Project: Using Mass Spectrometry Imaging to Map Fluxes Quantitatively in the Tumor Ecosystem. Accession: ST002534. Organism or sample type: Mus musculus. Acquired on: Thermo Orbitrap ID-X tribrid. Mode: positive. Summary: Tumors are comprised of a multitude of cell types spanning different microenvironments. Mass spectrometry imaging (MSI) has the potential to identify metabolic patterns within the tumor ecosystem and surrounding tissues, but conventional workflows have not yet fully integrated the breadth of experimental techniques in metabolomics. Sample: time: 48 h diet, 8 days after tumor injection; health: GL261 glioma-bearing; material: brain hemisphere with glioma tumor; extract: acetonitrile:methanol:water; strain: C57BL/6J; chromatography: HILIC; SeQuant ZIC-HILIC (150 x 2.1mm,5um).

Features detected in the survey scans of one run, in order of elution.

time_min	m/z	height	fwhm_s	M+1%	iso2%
0.58	102.128	4.0e4	8	-	-
0.58	91.028	3.9e4	8	-	-
0.58	121.966	1.9e4	8	-	-
0.58	123.055	1.9e4	8	-	-
0.58	136.062	1.6e4	8	-	-
0.58	80.037	7.0e3	8	-	-
0.61	144.982	7.7e4	8	-	-
0.61	171.113	5.9e4	8	7	-
0.61	239.139	5.6e4	8	-	-
0.61	105.045	5.1e4	7	-	-
0.61	146.980	3.4e4	8	-	-
0.61	114.066	3.3e4	9	-	-
0.61	194.085	3.1e4	8	-	-
0.61	104.071	3.0e4	8	-	-
0.61	79.041	2.9e4	8	-	-
0.61	130.159	2.0e4	8	-	-
0.61	138.091	1.7e4	8	-	-
0.61	202.180	1.4e4	8	-	-
0.61	268.104	1.1e4	8	-	-
0.61	123.100	9.6e3	8	-	-
0.61	93.045	9.5e3	8	-	-
0.61	116.143	8.9e3	8	-	-
0.61	105.044	8.8e3	8	-	-
0.61	90.021	6.8e3	8	-	-
0.61	116.071	5.8e3	8	-	-
0.61	226.180	5.7e3	8	-	-
0.61	118.123	4.0e3	8	-	-
0.65	199.181	5.5e3	8	-	-
0.65	75.010	3.7e3	8	-	-
0.95	237.169	6.0e4	7	-	-
0.95	571.349	5.6e4	7	-	-
0.95	135.101	3.9e4	12	-	-
0.98	430.380	8.3e4	10	-	-
0.98	523.349	7.7e4	9	-	-
0.98	540.425	7.7e4	12	-	-
0.98	539.422	7.1e4	10	-	-
0.98	415.392	6.6e4	7	-	-
0.98	535.408	6.4e4	9	-	-
1.01	534.405	7.8e4	7	-	-
1.01	376.324	7.5e4	9	-	-
